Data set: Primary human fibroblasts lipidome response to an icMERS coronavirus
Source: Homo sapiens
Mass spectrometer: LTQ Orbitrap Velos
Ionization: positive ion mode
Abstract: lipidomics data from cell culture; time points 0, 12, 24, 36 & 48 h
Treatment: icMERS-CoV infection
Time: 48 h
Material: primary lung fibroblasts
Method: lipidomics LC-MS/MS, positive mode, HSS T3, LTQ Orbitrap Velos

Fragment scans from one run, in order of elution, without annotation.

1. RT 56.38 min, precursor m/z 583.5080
- > 10 %: 269.2067	279.2675	285.2184	491.6647	527.4345	565.5951
- ≤ 10 %: 203.1551	261.2586	267.2033	509.5457

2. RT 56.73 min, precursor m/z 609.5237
- > 10 %: 269.2092	279.2785	285.1854	287.2523	305.2756	355.1119	517.5829	591.6436	592.5729
- ≤ 10 %: 201.2485

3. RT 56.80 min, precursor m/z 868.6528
- > 10 %: 683.7905	808.7537	810.7521
- ≤ 10 %: 183.9839	478.5111	682.9528	727.6360	809.6613	850.5694

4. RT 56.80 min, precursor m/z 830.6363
- > 10 %: 146.9818	184.0734	647.4997
- ≤ 10 %: 124.9997	246.0894	248.1063	625.5167

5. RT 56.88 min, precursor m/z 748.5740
- > 10 %: 184.0735	185.0771	705.4824
- ≤ 10 %: 164.0085	186.0778	585.5235	607.5056

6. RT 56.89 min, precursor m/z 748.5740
- > 10 %: 183.9760	184.9828	364.2387	705.5540
- ≤ 10 %: 185.9673	385.2807	607.6490	624.5591	704.5080

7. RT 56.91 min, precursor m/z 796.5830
- > 10 %: 184.0364	612.6855	655.6810	736.6670	737.6401
- ≤ 10 %: 184.9545	613.6725	654.6995	735.6716

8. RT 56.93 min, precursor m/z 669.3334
- > 10 %: 277.3270	295.3333	296.3120	340.0541	652.2756	653.3159

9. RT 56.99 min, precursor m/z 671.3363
- > 10 %: 295.2664	297.3552	342.0291	654.2736
- ≤ 10 %: 340.0070	341.0371	652.4277	654.9136

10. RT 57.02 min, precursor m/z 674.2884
- > 10 %: 311.2582	364.2627	674.2898
- ≤ 10 %: 135.1161	149.1318	184.0728	266.2848

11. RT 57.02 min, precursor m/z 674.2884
- > 10 %: 311.3683	364.2587	656.4565	657.4124
- ≤ 10 %: 392.3184

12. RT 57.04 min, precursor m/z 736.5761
- > 10 %: 184.0734	185.0768	186.0776

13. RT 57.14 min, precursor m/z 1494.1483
- > 10 %: 734.7176	748.7333	760.7209	774.7770
- ≤ 10 %: 917.7318	943.7511	1435.2389

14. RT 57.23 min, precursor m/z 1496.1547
- > 10 %: 734.7396	735.7156	736.7113	749.7461	760.7368	761.7268	762.7117	775.7394
- ≤ 10 %: 774.7480	1437.2018

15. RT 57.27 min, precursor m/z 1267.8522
- > 10 %: 730.4296	744.7324	761.6838	817.2092	928.1880	976.8632	1089.4648	1197.7382	1220.8193	1249.4771

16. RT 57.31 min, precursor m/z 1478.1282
- > 10 %: 718.7147	732.7438	744.7722	760.7577	774.7322
- ≤ 10 %: 734.6943	943.7500	1419.2300

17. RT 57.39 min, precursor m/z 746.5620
- > 10 %: 183.9745	604.6354	605.5942
- ≤ 10 %: 184.9966	603.6428

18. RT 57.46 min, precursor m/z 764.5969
- > 10 %: 184.0734	185.0769	186.0777
- ≤ 10 %: 187.0813

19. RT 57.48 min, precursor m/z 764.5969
- > 10 %: 184.0003	185.0254	186.0207	187.0143
- ≤ 10 %: 378.3207	705.7316	746.8081

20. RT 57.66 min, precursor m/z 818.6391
- > 10 %: 183.9804	633.7253	677.6639	759.6636	760.6811
- ≤ 10 %: 552.4063	677.0143	758.7801

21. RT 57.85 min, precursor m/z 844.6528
- > 10 %: 184.0703	659.7079	703.6836	785.7366	786.8033
- ≤ 10 %: 658.8326	784.6329	826.8546

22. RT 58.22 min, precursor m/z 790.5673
- > 10 %: 184.0195	185.0332	186.0093	605.6369	649.6284	747.5850
- ≤ 10 %: 731.5864

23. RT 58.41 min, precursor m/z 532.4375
- > 10 %: 515.5109

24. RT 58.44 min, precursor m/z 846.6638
- > 10 %: 184.0733	663.5310	705.5792
- ≤ 10 %: 146.9819	787.5211

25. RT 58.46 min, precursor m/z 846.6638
- > 10 %: 184.0364	661.7936	705.7149	787.6461	788.7432
- ≤ 10 %: 663.7445

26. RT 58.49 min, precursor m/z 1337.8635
- > 10 %: 630.8260	786.8466	955.0464	970.9862	971.9480	1117.0226	1134.1143	1135.0061	1176.0988	1320.0925

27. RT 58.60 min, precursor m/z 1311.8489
- > 10 %: 588.7714	604.7689	760.7302	786.6945	787.9070	788.6145	1091.1000	1108.9700	1149.9829	1294.1213

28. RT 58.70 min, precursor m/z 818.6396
- > 10 %: 184.0293	504.4781	633.7230	677.7938	759.6582	760.7214	775.6687
- ≤ 10 %: 656.7952	676.9152	758.7568

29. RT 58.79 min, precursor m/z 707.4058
- > 10 %: 184.0087	322.0469	333.3941	351.3938	689.8757	690.4943
- ≤ 10 %: 184.9788	688.8365

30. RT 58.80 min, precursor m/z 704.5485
- > 10 %: 184.0734	339.2893	340.2926	341.2955
- ≤ 10 %: 185.0769	314.2774	365.2646	366.2668

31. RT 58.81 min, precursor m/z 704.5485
- > 10 %: 339.3514	340.3701	341.3482	364.3230	365.3208	366.3105	391.3472	686.6808
- ≤ 10 %: 184.0589	685.7101

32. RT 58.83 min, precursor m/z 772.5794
- > 10 %: 184.0293	630.7609	631.7111
- ≤ 10 %: 629.7088

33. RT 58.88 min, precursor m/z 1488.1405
- > 10 %: 719.5120	723.5966	728.7889	754.5966	782.8280	884.8678	909.6348	911.8246	964.7631	1429.2234

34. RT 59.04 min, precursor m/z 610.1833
- > 10 %: 149.0453	221.0851	239.0957	266.9999	281.0520	285.0103	299.0626	355.0710	356.0712	400.9859

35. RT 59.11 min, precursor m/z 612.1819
- > 10 %: 149.0449	221.0844	281.0511	285.0095	287.0067	299.0618	355.0703	356.0707	357.0677	402.9824

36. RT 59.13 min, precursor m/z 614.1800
- > 10 %: 149.0447	221.0843	223.0808	287.0067	301.0589	355.0702	356.0701	357.0674	358.0681	359.0654

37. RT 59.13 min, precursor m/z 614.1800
- > 10 %: 355.1114	356.1182	357.0855	358.0917	359.0878	581.1823
- ≤ 10 %: 283.0316	373.1231	597.2181

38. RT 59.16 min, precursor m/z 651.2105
- > 10 %: 593.5924	595.5117	632.8229	633.7735
- ≤ 10 %: 278.2609	355.3199	395.4157	565.8065	615.7031	642.9476

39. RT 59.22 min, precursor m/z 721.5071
- > 10 %: 184.0102	185.0661	580.6300	597.6726	663.6407
- ≤ 10 %: 186.1107	661.5397	703.7561	705.2896	712.0353

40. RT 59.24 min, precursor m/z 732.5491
- > 10 %: 184.0070	591.6306	633.6358
- ≤ 10 %: 463.2985	634.6486

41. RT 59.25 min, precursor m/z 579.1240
- > 10 %: 221.1211	223.1042	281.3277	355.1995	356.2173	357.2318	417.0561	491.1848	560.7709	561.6746

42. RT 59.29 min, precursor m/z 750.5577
- > 10 %: 184.0082	185.1260	364.3003	387.3756	390.3461	625.6604	626.7413	663.4786	707.6812	732.7736

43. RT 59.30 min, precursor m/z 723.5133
- > 10 %: 577.6750	599.5911	663.5624	664.5737
- ≤ 10 %: 608.6073	705.7219

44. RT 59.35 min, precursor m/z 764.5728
- > 10 %: 102.1275	184.0733	185.0770	186.0777
- ≤ 10 %: 236.2373	264.2687

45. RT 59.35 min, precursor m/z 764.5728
- > 10 %: 184.0045	185.0467	186.0143	264.2205	378.3729	387.3029	579.7238	584.6160	602.7594	665.5288

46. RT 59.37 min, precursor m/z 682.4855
- > 10 %: 562.6890	584.6342	664.7680	665.6882
- ≤ 10 %: 415.3357	551.6291	558.5850	578.5645	592.5980	663.7925

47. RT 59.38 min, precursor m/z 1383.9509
- > 10 %: 722.6183	730.5154	786.7264	859.1649	900.8380	1020.8354	1182.0785	1182.8484	1294.9224	1354.9725

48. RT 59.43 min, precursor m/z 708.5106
- > 10 %: 495.2658	496.2693	551.3290	552.3320	607.3914	608.3948	664.4562

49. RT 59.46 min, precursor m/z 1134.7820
- > 10 %: 630.7383	648.6975	954.8740	972.8804	1116.9089
- ≤ 10 %: 612.7863	792.8342	810.8042	972.1998

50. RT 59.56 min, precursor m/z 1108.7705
- > 10 %: 604.7169	622.7115	928.8417	946.7872	1090.8817
- ≤ 10 %: 766.7405	784.8295

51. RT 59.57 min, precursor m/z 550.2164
- > 10 %: 221.1183	295.1327	313.3459	369.1786	443.2091	531.8247	533.2299
- ≤ 10 %: 239.1422	264.3246	265.3187

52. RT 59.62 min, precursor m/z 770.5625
- > 10 %: 184.0734	341.3051	629.5505

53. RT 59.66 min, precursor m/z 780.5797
- > 10 %: 146.9818	184.0734	387.2895	388.2926	389.2960	393.2966	597.4833
- ≤ 10 %: 392.2919	394.2991	721.4968

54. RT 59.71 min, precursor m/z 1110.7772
- > 10 %: 604.6947	605.6986	606.7160	930.9648	948.8982	1092.8501
- ≤ 10 %: 624.7538	786.7416	947.9877

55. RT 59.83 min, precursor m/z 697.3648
- > 10 %: 305.3192	323.3464	340.0632	680.2653
- ≤ 10 %: 678.3831

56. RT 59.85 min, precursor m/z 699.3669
- > 10 %: 305.3510	323.3593	324.3676	325.3582	340.0526	341.0706	342.0865	681.4676	682.4142
- ≤ 10 %: 680.1045

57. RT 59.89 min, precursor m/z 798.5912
- > 10 %: 183.9730	656.6820	657.6502	738.5892	739.5667
- ≤ 10 %: 614.6697	655.6697	755.6124

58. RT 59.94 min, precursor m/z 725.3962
- > 10 %: 364.3474	365.2635	600.6502	601.6727	605.7131	627.6559	666.5544	681.5571	682.6166	707.6343

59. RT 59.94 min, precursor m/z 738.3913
- > 10 %: 146.9817	164.0085	184.0732	185.0768	186.0772	361.2737	575.5461	592.5391	614.5192	695.4983

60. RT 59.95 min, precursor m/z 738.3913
- > 10 %: 184.0150	361.2744	378.2990	400.3746	597.6560	613.6227	614.6042	679.6312	695.5826	720.7343

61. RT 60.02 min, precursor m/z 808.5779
- > 10 %: 184.0187	625.6345	749.5759

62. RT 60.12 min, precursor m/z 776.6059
- > 10 %: 184.0087	184.9940	392.3240	733.6316
- ≤ 10 %: 186.0158	635.6544	652.6655	732.6392

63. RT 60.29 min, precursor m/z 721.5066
- > 10 %: 183.9754	371.0174	580.5872
- ≤ 10 %: 184.9939

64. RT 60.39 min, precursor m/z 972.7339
- > 10 %: 630.8373	954.8718
- ≤ 10 %: 630.2119	648.7762	792.9084

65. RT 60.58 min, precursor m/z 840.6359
- > 10 %: 184.0453	185.0519	655.7184	717.6174	781.7072
- ≤ 10 %: 186.0461	393.3248	753.6577	793.8658	822.7198

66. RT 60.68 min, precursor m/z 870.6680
- > 10 %: 490.4111	685.7881	811.6904	812.7720
- ≤ 10 %: 184.0587	308.0674	729.7962	810.6838	827.6277	852.9226

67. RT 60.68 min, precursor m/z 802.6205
- > 10 %: 164.0082	184.0732	185.0768	661.5476	759.5228
- ≤ 10 %: 120.9660	186.0775	639.5683	660.5402	758.5176

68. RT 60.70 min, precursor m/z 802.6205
- > 10 %: 183.9891	184.9606	678.7000	758.6233	759.5903
- ≤ 10 %: 186.0631	660.6790	661.6240	679.7266	758.0036

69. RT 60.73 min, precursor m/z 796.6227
- > 10 %: 184.0557	655.6965	737.6675
- ≤ 10 %: 613.6664

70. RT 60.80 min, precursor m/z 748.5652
- > 10 %: 184.0438	185.0542	607.6945
- ≤ 10 %: 186.0457

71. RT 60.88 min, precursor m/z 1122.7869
- > 10 %: 618.6702	636.7897	942.8860	960.9092	1104.8324
- ≤ 10 %: 600.7440	780.8260	798.7583	960.2820

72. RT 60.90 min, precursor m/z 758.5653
- > 10 %: 184.0406	617.7307	699.6103
- ≤ 10 %: 698.6372

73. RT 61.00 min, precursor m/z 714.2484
- > 10 %: 237.0553	311.1345	371.1522
- ≤ 10 %: 207.0247	355.1215	385.1873	445.2879	459.1846

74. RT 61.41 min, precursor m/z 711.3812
- > 10 %: 319.3399	337.3803	340.0510	564.6819	565.7171	586.6596	587.6964	693.8259	694.5054
- ≤ 10 %: 692.7059

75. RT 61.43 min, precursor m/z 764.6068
- > 10 %: 184.0607	185.0450
- ≤ 10 %: 186.0304	294.3434	295.3321

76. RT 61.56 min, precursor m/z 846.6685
- > 10 %: 184.0085	464.3998	661.6713	705.7053	723.6312	786.6901	787.6542	788.7903	803.6968	828.7306

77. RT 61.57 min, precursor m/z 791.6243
- > 10 %: 184.0733	185.0768	186.0775

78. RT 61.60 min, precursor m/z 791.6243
- > 10 %: 184.0240	185.0242	186.0263

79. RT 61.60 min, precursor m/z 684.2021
- > 10 %: 149.0450	221.0846	225.0432	281.0514	285.0099	341.0179	355.0705	359.0287	400.9850	429.0888

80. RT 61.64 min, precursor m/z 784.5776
- > 10 %: 184.0398	601.6741	724.8902	725.6707
- ≤ 10 %: 766.8098

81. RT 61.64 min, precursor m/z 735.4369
- > 10 %: 184.0732	185.0769	186.0774	294.3147
- ≤ 10 %: 146.9815

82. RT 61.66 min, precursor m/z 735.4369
- > 10 %: 184.0308	185.0133	322.0295	362.4474	379.4618	611.7067	719.3978
- ≤ 10 %: 361.4305	589.6985	612.7409

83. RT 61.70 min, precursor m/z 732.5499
- > 10 %: 183.9882	340.3071	392.3431	393.3531	394.3287	714.7039
- ≤ 10 %: 339.3066	341.3194	365.3147	591.6125

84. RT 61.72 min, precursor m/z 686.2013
- > 10 %: 149.0449	221.0844	225.0434	341.0175	342.0181	343.0154	355.0703	357.0674	359.0287	361.0261

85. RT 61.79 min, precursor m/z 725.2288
- > 10 %: 146.9817	184.0732	185.0770	186.0778	542.4889	579.5324	601.5133	666.4832
- ≤ 10 %: 187.0817	361.2741

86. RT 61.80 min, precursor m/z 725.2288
- > 10 %: 364.3179	365.3605	579.6971	600.6198	601.6004	666.6741	707.7335
- ≤ 10 %: 184.0044	361.3479	627.6359

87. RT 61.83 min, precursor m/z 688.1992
- > 10 %: 343.0568	357.0906	359.0745	429.1286	430.1403	431.1295	432.1372	433.1209	671.5200
- ≤ 10 %: 653.6693

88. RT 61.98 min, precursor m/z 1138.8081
- > 10 %: 632.7240	633.7780	634.7245	958.9632	976.9130	1120.9104
- ≤ 10 %: 651.8884	652.8422	796.8666

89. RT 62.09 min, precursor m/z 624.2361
- > 10 %: 149.0449	207.0325	221.0845	225.0430	239.0951	281.0512	295.1031	299.0619	369.1218
- ≤ 10 %: 355.0703

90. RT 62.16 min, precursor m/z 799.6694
- > 10 %: 183.9885	658.6561	781.7081
- ≤ 10 %: 184.9695	657.6757

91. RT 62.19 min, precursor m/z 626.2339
- > 10 %: 149.0448	221.0844	222.0851	223.0808	225.0430	227.0392	239.0949	281.0510	295.1031	297.1003

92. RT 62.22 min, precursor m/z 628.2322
- > 10 %: 221.0489	223.0284	297.0809	341.3102	342.3077	371.1309	372.1431	373.1808	610.6395	611.2557

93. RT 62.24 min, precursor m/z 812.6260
- > 10 %: 184.0143	628.6515	752.6694	753.6384
- ≤ 10 %: 629.6570	751.7057	793.7874	794.7974

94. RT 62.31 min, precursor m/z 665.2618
- > 10 %: 343.3297	553.4249	608.4933	609.4669	630.5132	646.7460	647.7069	648.6229
- ≤ 10 %: 552.5554	607.5162

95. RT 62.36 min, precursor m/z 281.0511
- > 10 %: 263.2382	264.2610
- ≤ 10 %: 165.0925	179.1833	221.2373	225.1670	245.2587	246.2888	253.1902	262.1698

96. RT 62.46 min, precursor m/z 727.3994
- > 10 %: 333.3951	340.0574	341.0643	342.0456	351.3942	352.4144	353.4078	709.6698	710.4614
- ≤ 10 %: 708.5848

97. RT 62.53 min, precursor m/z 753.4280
- > 10 %: 361.2920	392.3167	393.3608	414.3637	628.6456	629.6663	709.6270	710.6219	734.6998	735.7048

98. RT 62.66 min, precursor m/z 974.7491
- > 10 %: 184.0734	224.9787	265.9886	266.9894
- ≤ 10 %: 264.9868

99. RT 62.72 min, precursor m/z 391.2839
- > 10 %: 71.0370	113.1525	148.9748	166.9997	261.0354	279.1357

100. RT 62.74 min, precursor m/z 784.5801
- > 10 %: 183.9674	601.5976	643.6689	724.7911	725.5843
